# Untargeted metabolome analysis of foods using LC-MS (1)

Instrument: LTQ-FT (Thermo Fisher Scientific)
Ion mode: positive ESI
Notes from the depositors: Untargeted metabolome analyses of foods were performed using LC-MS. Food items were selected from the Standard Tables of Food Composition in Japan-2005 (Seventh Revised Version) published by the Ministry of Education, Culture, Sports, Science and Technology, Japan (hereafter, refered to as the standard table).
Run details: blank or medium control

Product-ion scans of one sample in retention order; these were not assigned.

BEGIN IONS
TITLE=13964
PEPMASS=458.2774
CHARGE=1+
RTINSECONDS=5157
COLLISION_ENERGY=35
441.3991 100
440.0068 53
205.0743 18
417.1219 15
422.3771 9
133.0098 6
408.9196 5
END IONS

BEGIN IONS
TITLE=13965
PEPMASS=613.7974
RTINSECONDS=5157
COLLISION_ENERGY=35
595.7568 100
567.5302 92
281.1684 49
569.8589 44
552.4169 42
282.9062 38
555.5545 37
596.6169 35
527.3934 34
501.0674 34
402.2621 30
473.3350 30
425.1030 29
564.2748 29
END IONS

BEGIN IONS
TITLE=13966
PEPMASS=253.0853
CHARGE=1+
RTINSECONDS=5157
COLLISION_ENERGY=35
235.1365 100
151.0447 54
217.2234 51
225.1014 23
211.1446 19
177.0778 14
175.1642 12
195.1774 12
161.0028 10
224.0903 9
197.1685 8
151.9871 7
146.9105 6
83.0227 5
END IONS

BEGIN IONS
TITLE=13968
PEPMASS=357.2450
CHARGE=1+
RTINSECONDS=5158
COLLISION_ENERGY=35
341.2585 100
239.8987 5
323.0312 5
254.7310 4
342.3130 4
328.3292 3
225.1233 3
314.9590 3
233.2442 3
END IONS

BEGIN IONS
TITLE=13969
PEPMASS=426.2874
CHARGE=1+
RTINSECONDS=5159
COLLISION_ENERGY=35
408.2655 100
281.3234 11
366.2999 10
268.1952 5
213.1678 5
298.2363 5
390.2923 5
411.2964 5
378.1974 4
352.1893 4
338.1514 4
272.0721 4
307.8654 4
280.0928 3
END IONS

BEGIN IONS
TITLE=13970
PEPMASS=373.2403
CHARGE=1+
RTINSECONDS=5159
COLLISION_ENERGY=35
355.2795 100
281.2688 18
265.3183 11
337.3643 10
279.2322 8
172.9529 6
225.0668 4
177.1151 4
327.4030 4
313.0331 4
354.0669 3
311.1516 3
215.1028 3
131.1186 3
END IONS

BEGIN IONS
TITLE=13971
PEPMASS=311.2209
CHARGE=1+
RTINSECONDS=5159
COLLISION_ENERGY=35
293.2557 100
275.0681 11
252.9774 6
197.2118 6
195.1206 3
225.0850 3
143.0220 2
END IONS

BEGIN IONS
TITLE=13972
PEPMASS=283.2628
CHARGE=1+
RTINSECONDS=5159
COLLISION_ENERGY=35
265.2482 100
177.0850 10
225.0977 9
237.0457 8
100.9667 8
163.1734 8
114.9543 6
238.9956 6
149.1288 6
125.0747 5
135.0781 5
154.8860 5
109.0305 5
195.0375 4
END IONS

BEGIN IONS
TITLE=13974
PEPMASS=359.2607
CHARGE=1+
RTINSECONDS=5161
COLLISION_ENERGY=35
341.2918 100
251.2222 25
265.2794 11
340.6775 9
247.2711 5
223.9492 3
233.1787 3
323.3816 3
END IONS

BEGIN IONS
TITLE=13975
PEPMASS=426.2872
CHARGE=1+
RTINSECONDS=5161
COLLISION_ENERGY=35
408.1650 100
409.3079 9
385.1006 8
384.3054 7
341.8822 6
391.2197 6
339.3410 5
381.9264 5
131.1439 4
261.2082 3
265.1123 3
287.2146 3
175.1611 3
297.9469 3
END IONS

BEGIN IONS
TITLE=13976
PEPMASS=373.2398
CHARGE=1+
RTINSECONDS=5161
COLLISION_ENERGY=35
355.2477 100
281.2242 25
336.8938 15
279.1687 10
265.2830 9
357.1999 9
356.0358 6
173.1559 6
288.8695 6
229.1305 5
339.2787 4
211.2380 4
299.2082 4
275.2171 4
END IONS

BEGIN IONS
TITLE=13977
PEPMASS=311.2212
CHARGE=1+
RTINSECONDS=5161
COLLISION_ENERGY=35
293.2002 100
275.2268 15
195.1239 6
253.0330 6
211.0764 5
283.2580 3
294.2288 3
251.2486 2
END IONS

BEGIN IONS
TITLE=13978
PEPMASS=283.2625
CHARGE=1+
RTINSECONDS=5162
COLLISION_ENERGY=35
265.2624 100
247.2599 46
135.0705 16
224.9997 13
133.0038 11
95.0496 9
149.1341 9
165.1579 9
177.1343 7
100.8639 6
220.9986 5
136.9973 4
211.0879 4
154.8805 4
END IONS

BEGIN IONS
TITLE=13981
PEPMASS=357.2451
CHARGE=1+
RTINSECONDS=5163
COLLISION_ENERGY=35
341.2271 100
265.1928 16
251.2917 14
323.3778 3
315.3078 3
187.1670 3
225.1440 2
END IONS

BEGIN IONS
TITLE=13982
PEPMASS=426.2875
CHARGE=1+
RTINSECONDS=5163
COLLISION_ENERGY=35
408.1505 100
300.2776 60
305.0747 22
238.1000 21
169.2096 21
267.7322 20
143.0034 15
155.1289 14
408.8925 12
231.0336 11
261.0182 7
END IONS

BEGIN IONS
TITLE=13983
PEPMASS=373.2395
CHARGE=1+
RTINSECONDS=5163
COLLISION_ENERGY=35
355.2872 100
279.1567 21
173.0342 13
337.4180 10
259.1557 9
184.8533 8
324.0345 7
146.9389 6
239.1862 5
236.1972 5
342.1638 5
297.1946 5
311.2287 4
261.1620 4
END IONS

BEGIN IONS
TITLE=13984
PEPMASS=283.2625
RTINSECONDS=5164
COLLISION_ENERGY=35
265.1960 100
247.2668 31
135.1004 11
225.2306 10
149.1677 9
121.0038 8
213.1535 7
109.1177 7
163.0791 7
182.9514 7
177.2306 6
157.0477 6
191.1385 5
239.1365 5
END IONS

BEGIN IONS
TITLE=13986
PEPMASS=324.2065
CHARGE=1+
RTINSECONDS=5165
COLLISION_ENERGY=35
268.2404 100
212.1747 4
END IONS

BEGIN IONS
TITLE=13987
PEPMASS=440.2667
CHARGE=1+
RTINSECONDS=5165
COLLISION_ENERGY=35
422.1866 100
423.2385 53
404.8574 45
407.1112 24
277.0542 19
421.3701 18
353.1958 18
261.2600 17
394.2223 17
348.4113 13
425.1673 11
368.1284 11
387.1620 11
339.3676 10
END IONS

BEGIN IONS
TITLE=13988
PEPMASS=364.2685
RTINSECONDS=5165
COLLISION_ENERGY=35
346.3976 100
347.2036 53
210.9893 30
214.9839 23
307.9031 18
183.0855 16
259.1763 15
127.0952 13
277.7949 12
113.0599 9
297.1327 7
END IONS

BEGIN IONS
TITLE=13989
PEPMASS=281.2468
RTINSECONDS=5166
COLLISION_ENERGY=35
263.2039 100
245.1779 64
223.1052 12
239.2186 12
225.0139 7
163.0012 7
197.1573 6
198.9991 6
96.9990 5
179.2321 5
264.2845 5
168.9863 4
124.9414 4
123.0835 3
END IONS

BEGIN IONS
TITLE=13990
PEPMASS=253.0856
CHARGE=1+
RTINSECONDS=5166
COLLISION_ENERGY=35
235.1469 100
151.1260 61
175.1894 27
217.0620 22
211.2105 18
225.2810 15
138.9405 14
159.1880 14
133.1654 11
197.0542 11
126.9461 10
182.9025 9
192.9932 9
155.0540 8
END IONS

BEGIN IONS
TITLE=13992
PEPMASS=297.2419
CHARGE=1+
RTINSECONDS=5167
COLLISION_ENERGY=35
279.2493 100
239.1574 12
196.9989 6
261.2366 5
237.2549 4
211.0649 4
251.1556 4
168.8678 4
185.0750 3
183.1097 3
243.2023 3
255.2308 3
223.0332 3
253.0699 2
END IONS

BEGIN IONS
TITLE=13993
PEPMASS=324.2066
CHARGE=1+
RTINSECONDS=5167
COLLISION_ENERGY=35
268.1534 100
212.1188 2
END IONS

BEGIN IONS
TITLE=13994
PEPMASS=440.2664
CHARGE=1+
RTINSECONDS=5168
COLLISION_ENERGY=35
422.0938 100
399.4808 64
423.5105 58
404.4135 48
308.0426 46
421.4645 43
405.1304 43
186.9405 32
191.0241 29
296.2642 28
314.9674 27
213.2215 22
285.2667 21
246.8777 20
END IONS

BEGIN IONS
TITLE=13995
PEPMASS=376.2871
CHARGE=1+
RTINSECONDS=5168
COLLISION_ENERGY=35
359.1783 100
341.2335 89
358.2123 55
327.2910 13
291.3222 9
345.8405 8
323.2906 7
283.0030 6
335.0767 5
196.8654 5
244.9944 5
235.1528 5
237.2739 5
316.9897 5
END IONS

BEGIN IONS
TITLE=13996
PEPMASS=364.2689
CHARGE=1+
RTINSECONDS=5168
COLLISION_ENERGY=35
347.2100 100
346.1957 94
328.6559 92
333.2449 86
165.0931 43
108.8620 30
157.1161 28
322.9763 22
196.2090 21
279.2716 17
170.7927 16
210.9261 15
287.7189 15
127.0094 14
END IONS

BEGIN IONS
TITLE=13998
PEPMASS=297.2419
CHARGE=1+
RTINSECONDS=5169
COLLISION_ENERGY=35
279.2026 100
239.1418 14
225.2308 4
211.1000 4
197.0724 4
255.1010 4
183.0461 3
168.9762 2
251.2823 2
100.1397 2
END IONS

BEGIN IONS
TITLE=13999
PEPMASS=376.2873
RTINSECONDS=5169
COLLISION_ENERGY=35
341.3398 100
358.9625 39
358.1639 31
327.2014 18
345.1238 8
362.7486 8
334.8904 6
309.0471 6
203.0334 5
170.9858 4
209.9674 4
299.0944 4
132.8585 4
126.8517 3
END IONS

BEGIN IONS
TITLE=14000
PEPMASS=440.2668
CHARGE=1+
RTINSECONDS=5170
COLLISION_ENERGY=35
421.8489 100
422.6996 25
225.0769 18
423.4372 17
387.2274 15
324.2990 13
358.0586 12
277.2421 12
411.3848 11
412.4102 11
156.8550 10
363.2610 10
394.1748 9
173.0830 8
END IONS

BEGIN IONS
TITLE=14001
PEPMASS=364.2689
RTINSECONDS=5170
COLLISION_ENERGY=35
346.2735 100
355.8492 67
263.2225 54
277.3354 42
297.1734 32
329.1981 27
261.1100 25
125.0735 23
336.2111 21
144.9971 19
236.1624 17
168.9132 16
118.8559 15
259.0768 14
END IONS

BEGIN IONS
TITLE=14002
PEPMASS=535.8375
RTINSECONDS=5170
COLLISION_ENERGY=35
268.8529 100
512.2772 98
519.6761 94
475.3850 80
499.4048 71
505.2730 70
491.5339 68
517.4007 65
299.1688 62
417.2953 59
486.4954 57
451.0734 56
372.0480 50
518.0618 50
END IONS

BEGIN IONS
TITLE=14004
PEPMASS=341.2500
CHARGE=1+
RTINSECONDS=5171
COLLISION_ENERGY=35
323.2619 100
245.1256 6
187.2286 3
134.9932 3
305.2371 3
201.0505 2
299.2324 2
END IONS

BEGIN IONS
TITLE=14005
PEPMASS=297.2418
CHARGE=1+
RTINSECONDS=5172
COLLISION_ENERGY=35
279.2168 100
197.1198 7
225.1857 6
183.1015 5
211.0896 4
138.9728 3
260.9862 3
236.9762 3
195.0194 3
227.2113 3
223.1678 2
END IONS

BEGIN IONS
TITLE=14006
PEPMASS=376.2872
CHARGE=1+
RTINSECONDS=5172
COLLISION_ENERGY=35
341.3836 100
358.3056 47
359.0362 41
327.2408 26
340.7812 12
348.1972 10
286.3360 8
289.3197 8
346.2030 7
275.9244 7
225.1021 5
132.1050 5
253.2068 5
271.1986 4
END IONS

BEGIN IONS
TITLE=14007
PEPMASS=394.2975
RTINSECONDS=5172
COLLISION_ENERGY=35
341.3331 100
377.2315 83
376.1722 60
247.2983 23
285.2012 22
375.2249 22
267.2316 19
306.1703 19
367.2592 15
385.7777 15
309.3408 12
151.0797 10
166.8614 9
121.1585 8
END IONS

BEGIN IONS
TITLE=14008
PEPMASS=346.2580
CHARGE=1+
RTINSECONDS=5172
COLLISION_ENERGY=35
328.1904 100
293.2501 86
329.0581 85
275.3137 37
251.1366 36
311.1058 30
310.3026 29
241.2267 28
141.1140 25
232.9865 25
297.1496 24
221.2678 24
261.2541 23
157.0370 21
END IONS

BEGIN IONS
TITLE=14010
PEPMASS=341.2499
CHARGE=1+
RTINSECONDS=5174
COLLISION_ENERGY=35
323.2670 100
247.2785 10
245.2003 5
135.1076 3
259.2175 3
149.0095 2
END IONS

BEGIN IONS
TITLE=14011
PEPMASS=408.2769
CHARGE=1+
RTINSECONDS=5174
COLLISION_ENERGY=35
390.7079 100
341.2278 46
265.0845 24
257.2733 22
355.3349 21
370.3840 20
157.1089 17
359.3487 17
269.1906 13
253.2006 12
349.1365 11
362.2691 11
323.3779 11
243.0276 10
END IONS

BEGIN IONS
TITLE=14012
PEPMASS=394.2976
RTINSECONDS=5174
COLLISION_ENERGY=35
341.2640 100
279.8451 54
370.7548 49
348.3310 40
359.0103 35
213.1775 27
342.3022 21
287.7486 18
323.2899 16
237.1966 16
229.2586 11
133.0841 11
344.9016 10
312.2084 6
END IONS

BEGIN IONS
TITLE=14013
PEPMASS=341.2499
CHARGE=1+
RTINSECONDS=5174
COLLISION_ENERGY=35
325.2508 100
108.9423 3
110.9753 3
307.2192 2
283.1697 2
END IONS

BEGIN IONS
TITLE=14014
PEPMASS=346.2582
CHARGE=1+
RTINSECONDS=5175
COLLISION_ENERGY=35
329.0880 100
328.2249 84
310.9409 62
293.2560 54
279.1507 47
223.1726 31
310.0731 27
183.0892 27
261.1733 25
241.0350 24
314.9864 22
149.0034 21
297.1523 20
227.0937 17
END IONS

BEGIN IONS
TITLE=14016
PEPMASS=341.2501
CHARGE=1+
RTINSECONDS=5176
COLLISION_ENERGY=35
323.3846 100
322.7757 6
245.1479 3
187.0716 3
135.0427 3
299.3070 2
109.0701 2
END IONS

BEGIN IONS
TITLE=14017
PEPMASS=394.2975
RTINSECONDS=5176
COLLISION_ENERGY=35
196.9941 100
136.8399 57
113.9566 29
305.8959 26
END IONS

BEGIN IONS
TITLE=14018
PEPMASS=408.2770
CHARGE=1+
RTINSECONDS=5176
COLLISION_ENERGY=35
390.2469 100
391.2853 36
355.2366 35
373.1212 26
323.3818 25
341.2290 22
213.2174 17
367.4471 13
330.6966 12
243.0889 12
173.1802 11
218.0761 11
221.2769 9
251.2369 9
END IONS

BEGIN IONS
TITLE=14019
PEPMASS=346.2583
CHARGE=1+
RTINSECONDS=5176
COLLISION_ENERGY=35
328.1719 100
279.3458 63
293.1977 50
310.1940 48
329.1499 44
251.2677 38
275.3362 27
253.1389 21
211.1072 19
221.1999 19
227.1069 19
310.9608 18
193.0358 17
155.0026 14
END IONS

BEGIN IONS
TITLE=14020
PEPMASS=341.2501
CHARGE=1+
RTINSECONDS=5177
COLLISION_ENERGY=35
325.1804 100
301.3224 6
307.2778 4
249.1513 3
257.0830 3
END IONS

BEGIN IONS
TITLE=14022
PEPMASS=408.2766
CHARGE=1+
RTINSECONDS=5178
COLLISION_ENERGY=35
390.2283 100
341.3106 32
391.1768 32
243.0646 22
229.0957 19
313.3068 16
373.1795 14
372.2516 11
267.1985 9
213.1536 9
187.0679 9
173.1237 9
359.3017 8
272.9684 7
END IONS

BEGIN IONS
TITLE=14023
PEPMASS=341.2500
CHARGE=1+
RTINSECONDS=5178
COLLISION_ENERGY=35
325.3000 100
307.3637 5
301.1974 4
175.0595 2
294.0757 2
302.0786 2
END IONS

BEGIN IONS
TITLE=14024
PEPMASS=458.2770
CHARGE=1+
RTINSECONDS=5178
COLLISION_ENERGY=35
440.2266 100
441.1646 41
411.9390 20
366.7561 17
415.0316 17
188.8214 14
423.1237 12
184.8752 11
427.4446 9
313.0109 9
395.1535 9
305.0463 8
203.2353 8
416.7705 8
END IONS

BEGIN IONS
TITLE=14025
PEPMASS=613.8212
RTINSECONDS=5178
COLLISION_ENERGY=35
596.1125 100
596.7512 48
347.2802 44
453.4862 35
315.8707 27
355.1132 26
533.6052 25
493.0093 24
191.1497 20
484.9172 20
552.5591 19
568.9525 19
187.2294 18
182.9471 16
END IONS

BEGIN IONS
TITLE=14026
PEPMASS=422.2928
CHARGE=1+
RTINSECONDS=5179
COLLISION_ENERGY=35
404.0653 100
357.2279 89
355.3140 60
273.1824 59
337.2484 51
376.3692 45
265.2488 41
281.0461 38
225.1978 37
147.0766 30
215.2227 20
161.0150 20
201.1129 19
395.1656 19
END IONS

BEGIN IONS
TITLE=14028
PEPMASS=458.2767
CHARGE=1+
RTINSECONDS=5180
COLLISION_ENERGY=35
440.1911 100
383.1868 27
422.2664 24
412.3111 23
354.9952 22
417.0085 22
337.6553 16
288.0860 13
424.3343 11
407.9427 10
191.2355 10
426.8423 10
318.0407 9
423.0615 8
END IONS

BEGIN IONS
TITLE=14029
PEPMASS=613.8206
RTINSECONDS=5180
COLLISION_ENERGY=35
596.2377 100
566.9720 47
248.8084 26
577.2289 24
524.2654 23
353.0849 21
595.4046 15
342.3850 11
317.1497 9
528.1841 8
455.5563 7
357.3485 6
END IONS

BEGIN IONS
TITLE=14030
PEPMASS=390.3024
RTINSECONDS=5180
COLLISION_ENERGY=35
341.2297 100
355.0744 6
373.1653 6
372.4171 5
219.0172 3
260.8440 3
119.0376 2
END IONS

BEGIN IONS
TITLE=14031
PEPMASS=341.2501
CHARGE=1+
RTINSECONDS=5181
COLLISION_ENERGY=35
324.2897 100
311.0805 13
323.2887 12
293.1259 11
248.0260 6
246.8616 5
300.2315 3
325.1818 3
297.0800 2
148.8741 2
END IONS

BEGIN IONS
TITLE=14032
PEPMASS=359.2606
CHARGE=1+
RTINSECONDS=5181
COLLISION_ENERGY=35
342.1649 100
251.7725 54
324.6628 32
343.0146 20
311.3693 18
133.0774 18
150.9787 16
329.0786 15
253.1520 14
225.0183 11
181.1733 10
177.0684 9
209.0740 9
351.1383 9
END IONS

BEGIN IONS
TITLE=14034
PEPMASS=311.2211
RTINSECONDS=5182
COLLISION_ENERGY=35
293.1948 100
275.2239 16
253.0826 8
267.2203 5
265.2152 5
239.1770 4
213.0282 3
283.1101 3
211.1808 3
182.9857 2
281.1832 2
225.2412 2
END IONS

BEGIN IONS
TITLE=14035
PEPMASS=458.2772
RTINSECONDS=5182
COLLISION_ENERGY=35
440.6532 100
412.1910 93
439.8516 54
439.2321 37
449.3095 29
414.3356 27
335.3275 22
424.1692 18
422.1195 17
204.9667 15
404.3798 14
428.9946 13
282.8684 12
409.2207 12
END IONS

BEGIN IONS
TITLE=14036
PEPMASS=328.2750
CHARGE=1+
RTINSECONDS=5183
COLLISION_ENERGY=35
310.2230 100
297.0882 37
311.1437 28
279.2680 25
293.3653 8
249.9241 5
233.9535 4
282.2050 4
129.1066 3
213.8322 3
252.9835 3
241.0353 2
220.7816 2
174.1078 2
END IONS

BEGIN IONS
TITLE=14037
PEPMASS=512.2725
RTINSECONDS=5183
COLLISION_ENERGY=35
439.5164 100
503.3871 90
423.0754 58
480.3892 47
475.7351 37
492.3571 33
322.1408 25
470.1632 18
458.2037 11
376.1082 10
476.3486 6
END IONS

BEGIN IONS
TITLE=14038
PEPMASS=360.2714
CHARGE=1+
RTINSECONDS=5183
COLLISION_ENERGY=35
342.2451 100
329.1099 21
233.1482 16
310.7494 14
343.1236 13
252.1101 11
333.3284 9
246.1079 7
129.0791 7
235.2927 6
221.2590 5
268.3235 5
248.2950 4
125.1365 4
END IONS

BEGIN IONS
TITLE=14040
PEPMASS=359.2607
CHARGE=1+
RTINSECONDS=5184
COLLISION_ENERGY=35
341.2448 100
251.2999 20
265.3203 15
247.1925 5
315.3935 4
187.1175 4
233.1508 3
323.1948 2
END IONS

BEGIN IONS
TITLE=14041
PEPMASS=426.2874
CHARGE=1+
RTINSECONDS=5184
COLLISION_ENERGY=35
408.2243 100
258.0880 12
281.2597 11
296.2178 11
252.9456 10
390.9698 10
409.3991 10
314.0039 10
416.8833 9
411.6599 9
397.2998 6
241.0174 6
379.6674 6
380.4325 6
END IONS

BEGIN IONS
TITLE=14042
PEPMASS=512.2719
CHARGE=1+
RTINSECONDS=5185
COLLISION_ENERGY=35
495.0239 100
493.9005 95
476.0394 50
499.9340 44
471.1193 43
466.4089 28
298.0045 27
438.4468 27
302.0700 23
434.2343 22
167.9269 21
279.2282 19
294.0023 18
467.0854 15
END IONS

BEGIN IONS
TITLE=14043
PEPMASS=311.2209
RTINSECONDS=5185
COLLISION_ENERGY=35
293.2267 100
275.2591 16
253.1145 9
270.1093 3
213.1374 3
225.2298 3
267.1563 3
185.1521 2
250.9965 2
141.0132 2
168.9613 2
END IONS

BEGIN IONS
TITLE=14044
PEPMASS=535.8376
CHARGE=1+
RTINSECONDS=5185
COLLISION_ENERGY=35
517.3553 100
518.3912 77
424.2099 64
475.5812 49
210.1251 49
499.3357 48
432.8657 43
271.0632 40
516.4420 38
520.1813 37
476.3439 36
378.0146 33
269.7270 26
490.1301 25
END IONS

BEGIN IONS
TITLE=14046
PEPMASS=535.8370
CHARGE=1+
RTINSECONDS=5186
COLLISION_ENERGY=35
520.2036 100
423.8419 53
273.2291 47
507.8431 45
247.0665 42
490.4753 39
370.1792 37
487.8839 28
371.1276 25
308.2472 21
496.8939 18
283.1277 17
517.6119 16
477.1688 11
END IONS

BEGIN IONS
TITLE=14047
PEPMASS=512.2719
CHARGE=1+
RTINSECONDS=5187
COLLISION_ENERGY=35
453.1235 100
494.5276 67
471.1750 61
498.7687 52
292.0017 47
466.3428 45
451.3081 31
477.1586 30
495.5577 29
445.3113 28
493.4229 27
226.1315 26
272.2769 21
474.6548 18
END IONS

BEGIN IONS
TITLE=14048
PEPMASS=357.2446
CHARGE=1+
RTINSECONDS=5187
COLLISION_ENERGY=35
341.3294 100
251.2674 22
291.2994 3
163.0029 3
323.3780 3
169.1384 3
247.2165 3
END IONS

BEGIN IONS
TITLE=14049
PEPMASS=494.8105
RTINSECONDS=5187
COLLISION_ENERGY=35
453.8501 100
471.1662 5
477.2713 3
471.9173 2
END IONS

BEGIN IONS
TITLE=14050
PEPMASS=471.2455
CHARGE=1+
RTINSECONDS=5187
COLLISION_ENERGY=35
430.1339 100
217.9660 38
447.6576 9
453.2463 9
383.9984 5
219.9809 4
176.9854 4
462.1348 4
446.7655 3
359.9716 3
247.9426 3
415.4859 3
299.2125 3
243.9769 2
END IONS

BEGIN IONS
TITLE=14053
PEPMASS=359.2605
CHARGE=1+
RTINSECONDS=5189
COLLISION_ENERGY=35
341.2264 100
251.2773 25
265.3061 12
247.2005 9
323.3422 9
315.1005 3
END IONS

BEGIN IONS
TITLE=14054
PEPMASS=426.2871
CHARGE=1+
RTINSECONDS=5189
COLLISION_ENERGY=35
408.3079 100
407.3283 38
385.0970 19
405.8253 16
366.3302 11
310.2267 11
227.1604 10
189.0048 10
381.3403 9
382.3779 8
332.3066 8
339.1324 8
371.3269 7
367.9824 7
END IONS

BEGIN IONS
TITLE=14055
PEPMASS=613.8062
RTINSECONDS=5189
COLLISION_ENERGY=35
595.5976 100
572.0448 51
596.5441 50
568.3044 16
324.9731 13
513.5349 12
501.5533 12
390.0091 12
582.7764 10
249.3040 10
351.3986 9
266.0403 9
575.9500 9
347.7254 7
END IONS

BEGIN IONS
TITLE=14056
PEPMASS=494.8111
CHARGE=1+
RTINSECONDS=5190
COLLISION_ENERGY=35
453.8539 100
476.6632 7
471.3128 6
459.0819 2
END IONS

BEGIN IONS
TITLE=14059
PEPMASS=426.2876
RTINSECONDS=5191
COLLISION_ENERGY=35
408.3342 100
409.3133 27
313.3384 16
161.1399 13
396.1771 11
395.0788 9
284.2206 8
402.8596 7
223.0431 6
328.0674 6
384.9791 5
125.0616 5
258.0208 5
384.2608 4
END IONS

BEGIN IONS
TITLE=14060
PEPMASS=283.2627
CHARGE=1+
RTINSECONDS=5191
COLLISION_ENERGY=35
265.1763 100
247.1496 37
109.0132 12
100.8953 9
177.1848 9
135.1332 8
94.9156 8
224.9430 7
239.1968 7
150.9392 6
107.0155 5
171.1498 5
114.9138 5
181.0802 4
END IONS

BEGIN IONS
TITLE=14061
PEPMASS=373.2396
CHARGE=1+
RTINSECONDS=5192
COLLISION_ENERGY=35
355.2375 100
337.3415 15
172.9731 13
281.2197 12
238.7320 12
273.2146 5
285.2086 4
297.1711 4
357.2048 4
327.8665 3
265.0635 3
197.0560 3
169.1454 3
191.0607 3
END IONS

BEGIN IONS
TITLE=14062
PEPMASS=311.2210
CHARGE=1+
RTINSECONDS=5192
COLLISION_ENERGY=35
293.3172 100
275.2970 14
269.9900 6
253.2905 6
138.9317 5
195.1882 4
171.1077 4
282.8914 4
237.2478 3
251.0264 3
235.1108 3
168.9592 3
238.9990 2
END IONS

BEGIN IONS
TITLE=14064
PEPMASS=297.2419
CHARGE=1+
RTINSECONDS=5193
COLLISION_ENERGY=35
279.1635 100
239.1847 19
197.1101 6
237.1313 6
227.2681 4
233.1952 4
251.2191 4
183.0661 4
261.3025 4
225.1930 3
123.1239 3
211.0758 3
213.0182 3
185.0088 3
END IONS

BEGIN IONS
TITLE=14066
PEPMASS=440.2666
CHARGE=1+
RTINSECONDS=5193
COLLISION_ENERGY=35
422.2180 100
421.4708 63
353.3488 41
341.2814 34
419.8743 29
411.2988 25
211.1098 18
143.1262 17
309.1902 15
253.1194 14
423.3378 13
233.1794 13
352.2462 12
356.0344 11
END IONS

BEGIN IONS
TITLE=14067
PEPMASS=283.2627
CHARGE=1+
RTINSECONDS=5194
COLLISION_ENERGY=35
265.1936 100
247.2918 26
225.1035 12
262.9603 11
135.0809 7
150.9989 7
176.8620 6
133.0360 5
94.8697 5
237.2025 5
149.1891 5
239.2784 4
195.0802 3
278.7955 3
END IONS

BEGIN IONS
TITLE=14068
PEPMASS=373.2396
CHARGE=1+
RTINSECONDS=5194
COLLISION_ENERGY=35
355.2364 100
279.3419 26
281.1682 22
265.2676 21
356.2962 14
354.3723 12
259.0203 11
331.8613 9
158.9627 8
251.1942 7
271.1415 6
196.9632 6
339.3699 6
200.8855 6
END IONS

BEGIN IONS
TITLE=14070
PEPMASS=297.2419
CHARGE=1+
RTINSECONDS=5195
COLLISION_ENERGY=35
279.1429 100
239.1783 18
221.1159 6
153.0180 5
211.1240 4
197.1202 4
251.2708 4
203.2511 4
138.9997 4
242.9563 3
171.1501 3
169.0336 2
253.2538 2
155.0231 2
END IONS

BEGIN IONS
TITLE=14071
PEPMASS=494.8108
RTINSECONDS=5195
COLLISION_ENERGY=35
453.8731 100
477.3377 9
460.9489 8
470.4157 7
195.0940 4
417.0718 3
450.0075 3
301.0939 2
377.0711 2
END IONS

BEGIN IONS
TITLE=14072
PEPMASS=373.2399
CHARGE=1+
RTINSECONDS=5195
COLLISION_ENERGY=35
355.2839 100
279.2657 18
281.2230 16
265.1414 10
146.9149 8
273.2686 7
173.1143 6
276.0171 6
183.0951 5
350.0230 5
197.1241 5
203.1638 4
223.1798 4
329.2725 3
END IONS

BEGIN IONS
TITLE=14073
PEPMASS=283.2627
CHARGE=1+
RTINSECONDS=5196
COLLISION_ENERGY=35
265.2590 100
247.3119 36
239.2308 9
94.9785 7
225.0297 7
176.8130 6
169.0648 6
121.1461 5
180.8975 5
241.9064 5
149.0557 4
255.1898 4
183.1068 4
106.8986 4
END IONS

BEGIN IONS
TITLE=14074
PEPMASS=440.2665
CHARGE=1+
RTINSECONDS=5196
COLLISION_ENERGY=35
422.3440 100
353.1642 26
225.2559 17
396.3694 15
323.3258 15
404.2831 14
175.0612 13
295.2842 10
397.6579 10
216.8216 9
394.0614 9
287.1308 9
398.7113 8
423.3272 7
END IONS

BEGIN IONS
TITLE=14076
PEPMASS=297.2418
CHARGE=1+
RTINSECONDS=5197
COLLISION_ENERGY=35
279.2827 100
239.1649 12
261.2347 5
221.1552 4
237.0671 4
213.1801 4
211.1263 4
197.1909 3
225.0610 3
195.2025 3
255.1840 3
251.2760 2
END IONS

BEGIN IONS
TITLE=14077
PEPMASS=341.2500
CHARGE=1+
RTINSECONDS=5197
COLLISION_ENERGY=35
323.2462 100
247.1992 5
172.8742 3
283.2232 2
231.2129 2
END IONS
